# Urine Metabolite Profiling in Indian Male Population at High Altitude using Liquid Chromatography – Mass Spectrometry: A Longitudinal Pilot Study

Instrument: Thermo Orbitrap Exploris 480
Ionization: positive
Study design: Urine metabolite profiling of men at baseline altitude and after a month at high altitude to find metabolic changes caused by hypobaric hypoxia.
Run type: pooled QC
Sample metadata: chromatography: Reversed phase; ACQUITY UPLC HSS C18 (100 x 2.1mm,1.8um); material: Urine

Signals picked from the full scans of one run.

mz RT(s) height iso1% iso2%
270.1216 56 3.6e6 - -
283.0415 56 3.2e6 - -
109.0317 56 2.7e6 - -
219.1338 57 2.0e7 - -
130.0498 57 1.9e7 - -
341.0474 57 1.3e7 - -
313.0642 57 9.8e6 - -
163.0423 57 9.0e6 - -
469.1059 57 8.5e6 46 -
197.0532 57 7.7e6 - -
136.0368 57 6.0e6 - -
173.0920 57 5.7e6 - -
198.0373 57 5.4e6 - -
145.0494 57 3.4e6 - -
188.0917 57 3.4e6 - -
304.1728 57 3.0e6 - -
219.0088 57 3.0e6 - -
238.0744 57 3.0e6 - -
136.0617 57 2.9e6 - -
313.0522 57 2.8e6 - -
269.0744 58 1.5e7 - -
283.0327 58 1.2e7 - -
247.1288 58 1.2e7 - -
245.0768 58 1.0e7 - -
302.0870 58 8.6e6 - -
186.0873 58 7.1e6 - -
254.0884 58 7.0e6 - -
689.2107 58 6.7e6 39 -
301.1619 58 5.6e6 - -
152.0567 58 5.3e6 - -
199.1553 58 5.2e6 - -
248.1129 58 4.9e6 - -
380.1178 58 4.7e6 - -
247.0925 58 4.7e6 - -
327.1299 58 4.7e6 - -
110.0712 58 4.5e6 - -
273.1081 58 4.0e6 - -
285.0481 58 3.8e6 - -
291.1121 58 3.4e6 - -
219.0975 58 2.7e6 - -
112.0505 58 2.6e6 - -
345.1404 58 2.6e6 - -
275.1350 58 2.5e6 - -
178.0532 59 2.0e7 7 -
145.1335 59 1.3e7 - -
357.0500 59 1.1e7 14 -
424.0909 59 6.7e6 - -
209.0557 59 6.5e6 - -
426.0638 59 6.4e6 - -
371.1132 59 6.2e6 - -
435.1359 59 5.2e6 - -
256.1041 59 4.9e6 - -
200.0351 59 4.0e6 - -
173.0784 59 4.0e6 - -
623.1013 59 3.5e6 - -
395.0060 59 3.3e6 - -
276.0705 59 3.2e6 - -
408.0530 59 3.0e6 - -
166.0862 59 3.0e6 - -
198.0622 59 2.9e6 - -
102.0549 59 2.9e6 - -
154.0611 60 2.1e7 - -
360.0328 60 1.9e7 16 -
104.0706 60 1.8e7 - -
112.0505 60 1.7e7 - -
126.0661 60 1.6e7 - -
121.0719 60 1.4e7 - -
212.0529 60 1.2e7 - -
208.0717 60 9.9e6 - -
243.1703 60 8.1e6 - -
243.1451 60 8.0e6 - -
344.1453 60 6.5e6 - -
190.0710 60 5.3e6 - -
168.0654 60 5.1e6 - -
157.0720 60 4.8e6 - -
124.0393 60 4.6e6 - -
304.0663 60 4.3e6 - -
319.0659 60 3.9e6 - -
190.0611 60 3.7e6 - -
286.1509 60 3.6e6 - -
379.0320 60 3.4e6 - -
172.0604 60 3.0e6 - -
153.0580 60 2.7e6 - -
249.0539 60 2.6e6 - -
148.0604 60 2.4e6 - -
247.1401 61 2.3e7 - -
184.0580 61 1.6e7 - -
181.0720 61 1.5e7 11 -
182.0811 61 1.0e7 - -
229.0318 61 9.0e6 - -
300.2281 61 7.9e6 - -
327.0798 61 6.7e6 - -
206.1135 61 4.7e6 - -
343.0537 61 3.6e6 - -
303.0685 61 3.6e6 - -
305.0980 61 3.4e6 - -
315.1775 61 3.3e6 - -
391.1113 61 2.8e6 - -
172.0968 62 1.8e7 10 -
230.0457 62 1.1e7 12 -
315.2278 62 8.8e6 - -
369.1293 62 8.8e6 - -
241.2219 62 8.8e6 - -
283.1169 62 7.8e6 - -
199.0825 62 7.3e6 - -
233.1859 62 6.9e6 - -
133.0318 62 5.7e6 - -
171.1492 62 5.2e6 - -
259.2379 62 4.6e6 - -
221.0645 62 3.8e6 - -
213.1346 62 3.3e6 - -
275.1602 62 3.0e6 - -
104.0528 62 2.6e6 - -
140.0342 63 1.2e7 - -
174.1124 63 6.1e6 - -
420.1251 63 3.7e6 - -
198.0873 63 3.3e6 - -
159.1146 63 3.1e6 - -
156.0655 63 2.5e6 - -
146.1175 64 1.7e7 10 -
243.2067 64 1.4e7 - -
190.0532 64 8.5e6 - -
126.0913 64 8.3e6 - -
168.0655 64 5.5e6 - -
337.0640 64 4.2e6 - -
442.1070 64 3.9e6 - -
233.1495 64 2.7e6 - -
160.0968 65 2.2e7 9 -
182.0811 65 2.0e7 - -
137.0597 65 8.2e6 - -
255.1452 65 8.2e6 - -
154.0863 65 7.5e6 - -
211.1190 65 7.1e6 - -
274.1033 65 7.0e6 - -
186.0760 65 6.6e6 - -
226.0686 65 5.5e6 - -
154.0975 65 4.6e6 - -
164.0683 65 4.5e6 - -
186.1124 65 4.5e6 - -
201.1234 65 3.5e6 - -
176.1281 65 3.1e6 - -
124.0757 65 3.1e6 - -
196.0717 66 2.3e7 10 -
215.1026 66 2.1e7 11 -
119.0161 66 1.4e7 - -
255.0951 66 1.2e7 12 -
360.1403 66 9.6e6 16 -
240.0953 66 8.5e6 - -
140.0342 66 7.7e6 - -
132.0655 66 6.7e6 - -
271.0691 66 4.4e6 - -
169.0584 66 4.3e6 - -
154.0490 66 4.0e6 - -
182.0672 66 3.4e6 - -
228.0979 66 3.2e6 - -
244.0927 66 3.2e6 - -
252.0979 66 3.1e6 - -
255.1340 67 2.2e7 14 -
147.0764 67 1.2e7 - -
256.0928 67 9.5e6 14 -
201.0870 67 9.2e6 - -
288.1190 67 9.1e6 - -
190.0532 67 8.7e6 - -
317.0801 67 7.5e6 - -
263.1102 67 5.2e6 - -
159.0764 67 3.5e6 - -
368.1566 67 3.4e6 - -
368.1065 67 3.4e6 - -
432.1879 67 3.1e6 - -
331.1724 67 2.9e6 - -
242.0662 67 2.9e6 - -
188.1281 67 2.8e6 - -
246.0197 67 2.5e6 - -
242.0515 68 1.4e7 - -
104.0706 68 9.4e6 - -
332.1340 68 6.7e6 - -
411.1511 68 3.7e6 - -
601.2758 68 3.7e6 68 -
256.0694 68 3.2e6 - -
271.1400 68 2.5e6 - -
167.0694 69 1.7e7 - -
171.1128 69 1.6e7 7 -
172.0403 69 1.2e7 - -
167.0563 69 1.0e7 - -
245.0954 69 1.0e7 - -
123.0551 69 9.2e6 - -
114.0640 69 5.0e6 - -
244.1292 69 5.0e6 - -
302.0983 69 5.0e6 - -
112.0393 69 4.1e6 - -
230.1518 69 3.6e6 - -
387.1876 69 3.2e6 - -
279.1312 69 3.0e6 - -
132.0477 69 2.9e6 - -
324.0803 69 2.6e6 - -
233.1132 70 1.8e7 9 -
240.1343 70 1.6e7 - -
218.1135 70 1.0e7 8 -
159.0277 70 6.9e6 - -
420.1977 70 6.5e6 - -
270.1449 70 4.5e6 - -
427.1759 70 3.2e6 - -
369.2133 70 3.2e6 - -
246.1336 70 3.2e6 - -
126.0549 70 2.6e6 - -
175.0017 70 2.5e6 - -
121.0396 71 1.6e7 - -
162.0583 71 6.3e6 - -
173.1396 71 6.0e6 - -
288.0512 71 4.5e6 - -
227.1027 71 4.4e6 - -
271.0926 71 3.4e6 - -
352.1238 71 3.4e6 - -
374.1058 71 3.2e6 - -
190.1074 71 3.0e6 - -
331.0958 71 2.8e6 - -
387.1987 71 2.6e6 - -
463.1680 72 1.2e7 20 -
101.0596 72 9.4e6 - -
156.1019 72 8.7e6 - -
168.0147 72 4.7e6 - -
442.2073 72 4.1e6 - -
150.9881 72 2.7e6 - -
334.1132 72 2.6e6 - -
115.0501 72 2.6e6 - -
121.0720 73 1.9e7 - -
203.1390 73 1.8e7 - -
204.1342 73 1.7e7 - -
421.1455 73 6.9e6 19 -
199.0825 73 6.4e6 - -
110.0600 73 5.6e6 - -
195.0764 73 4.5e6 - -
136.0757 73 4.0e6 - -
125.1073 73 3.8e6 - -
383.0950 73 3.8e6 - -
399.0689 73 3.0e6 - -
298.1146 73 2.8e6 - -
370.1721 73 2.8e6 - -
100.0757 73 2.1e7 - -
127.0614 73 1.2e7 - -
170.0812 73 8.4e6 - -
161.1051 73 6.0e6 - -
180.1019 73 5.4e6 - -
142.0611 73 4.8e6 - -
260.0878 73 3.3e6 - -
374.1308 73 3.1e6 - -
145.0971 73 3.0e6 - -
317.1455 73 2.8e6 - -
281.0856 73 2.6e6 - -
261.1809 73 2.6e6 - -
115.0695 74 1.7e7 - -
200.1030 74 1.2e7 - -
246.0873 74 8.8e6 - -
116.1069 74 7.9e6 - -
241.1282 74 5.1e6 - -
180.0655 74 4.3e6 - -
230.1135 74 4.2e6 - -
359.0376 74 4.2e6 - -
167.0736 74 4.1e6 - -
398.1107 74 3.7e6 - -
446.1519 74 2.6e6 - -
279.0842 74 2.5e6 - -
223.0206 75 1.9e7 - -
422.2023 75 1.3e7 14 -
263.1101 75 1.1e7 - -
266.0693 75 8.4e6 15 -
147.0764 75 7.7e6 - -
171.0876 75 6.9e6 - -
143.0815 75 6.5e6 - -
225.0871 75 6.3e6 - -
125.0709 75 4.6e6 - -
380.1565 75 4.0e6 - -
203.1027 75 3.8e6 - -
300.1078 75 3.7e6 - -
195.0256 75 3.6e6 - -
344.1340 75 3.3e6 - -
290.1598 75 3.0e6 - -
168.0768 75 2.6e6 - -
502.1556 76 1.9e7 27 6
147.0441 76 1.8e7 12 -
123.0440 76 1.7e7 8 -
542.1868 76 1.5e7 31 -
119.0491 76 1.2e7 11 -
220.1292 76 6.3e6 - -
112.0869 76 4.7e6 - -
301.0852 76 4.6e6 - -
160.1035 76 3.6e6 - -
447.1434 76 3.4e6 - -
470.1294 77 5.6e6 31 -
186.1124 77 5.2e6 - -
268.1040 77 5.1e6 - -
192.0689 77 4.5e6 - -
122.0270 77 3.6e6 - -
191.1026 77 2.7e6 - -
182.0672 78 2.3e7 9 -
221.0921 78 1.6e7 - -
182.1287 78 1.4e7 11 -
203.1220 78 9.1e6 - -
257.1132 78 7.1e6 19 -
271.1401 78 6.9e6 17 -
176.0917 78 4.7e6 - -
175.0865 78 3.2e6 - -
347.1562 79 1.9e7 15 -
136.0757 79 1.8e7 - -
275.1238 79 1.5e7 13 -
172.1080 79 8.1e6 - -
179.1179 79 6.2e6 - -
198.0736 79 2.9e6 - -
142.1226 79 2.5e6 - -
181.0603 79 2.5e6 - -
229.1183 80 9.9e6 14 -
205.0529 80 8.8e6 - -
137.0597 80 6.8e6 - -
184.1080 80 3.6e6 - -
262.0917 80 2.9e6 - -
180.0516 80 2.9e6 - -
188.0917 81 4.9e6 - -
190.0532 81 4.8e6 - -
187.1441 81 4.6e6 - -
168.1019 81 4.5e6 - -
206.1023 81 3.3e6 - -
311.0372 81 2.8e6 - -
261.0904 81 2.5e6 - -
286.1398 81 2.5e6 - -
194.1175 81 2.5e6 - -
138.0913 82 9.6e6 14 -
427.1937 82 8.2e6 21 -
339.1776 82 6.3e6 - -
452.1766 82 4.8e6 21 -
515.2096 82 4.0e6 - -
371.1675 82 3.9e6 - -
230.1023 82 2.9e6 - -
150.0913 83 9.1e6 16 -
168.1019 83 8.8e6 - -
417.1439 83 8.8e6 - -
142.0975 83 8.4e6 - -
171.0895 83 8.0e6 - -
283.1513 83 6.1e6 16 -
297.0573 83 4.8e6 - -
230.0486 83 4.5e6 - -
270.0407 83 4.2e6 - -
286.0147 83 3.4e6 - -
455.1154 83 3.3e6 - -
379.1535 83 3.3e6 - -
152.0818 83 3.0e6 - -
178.0895 83 2.6e6 - -
415.1536 83 2.5e6 - -
322.0769 84 8.7e6 17 -
343.0636 84 8.4e6 - -
362.1018 84 5.0e6 - -
269.1497 84 3.6e6 - -
164.0567 85 8.0e6 - -
171.1128 85 6.0e6 - -
509.0896 85 3.2e6 - -
191.0451 85 2.6e6 - -
321.0816 86 1.9e7 - -
227.1391 86 1.2e7 10 14
152.0567 86 7.9e6 - -
358.1610 86 3.4e6 - -
393.1328 86 3.1e6 - -
429.1328 86 3.0e6 - -
261.0540 86 2.7e6 - -
227.0775 86 2.6e6 - -
238.1550 87 2.2e7 11 -
112.0869 87 1.5e7 6 -
277.0853 87 1.3e7 10 -
283.1401 87 6.9e6 10 -
156.0655 87 6.0e6 - -
286.0921 87 4.2e6 - -
174.0761 87 2.6e6 - -
237.0870 88 2.1e7 10 -
284.0200 88 8.1e6 - -
185.0919 88 7.8e6 19 -
252.0900 88 5.7e6 - -
294.1548 88 5.3e6 - -
285.1016 88 4.8e6 - -
299.9938 88 4.1e6 - -
545.0507 88 4.0e6 - -
319.0659 88 3.5e6 - -
146.0600 88 3.1e6 - -
145.0495 89 1.4e7 9 -
169.1335 89 1.3e7 10 -
216.0325 89 8.4e6 7 -
169.0351 89 7.4e6 - -
784.0989 89 5.4e6 34 -
242.1135 89 5.2e6 - -
582.1123 89 4.8e6 23 -
1062.1562 89 4.6e6 36 24
322.0703 89 4.5e6 - -
170.0812 89 4.4e6 - -
163.1230 89 3.2e6 - -
105.0368 89 3.1e6 - -
704.1422 89 2.7e6 - -
185.0920 90 1.4e7 11 -
144.0655 90 6.6e6 - -
230.1135 90 6.5e6 - -
267.1339 90 6.1e6 12 -
686.1350 90 4.3e6 27 -
341.0836 90 3.9e6 - -
158.0924 90 3.9e6 - -
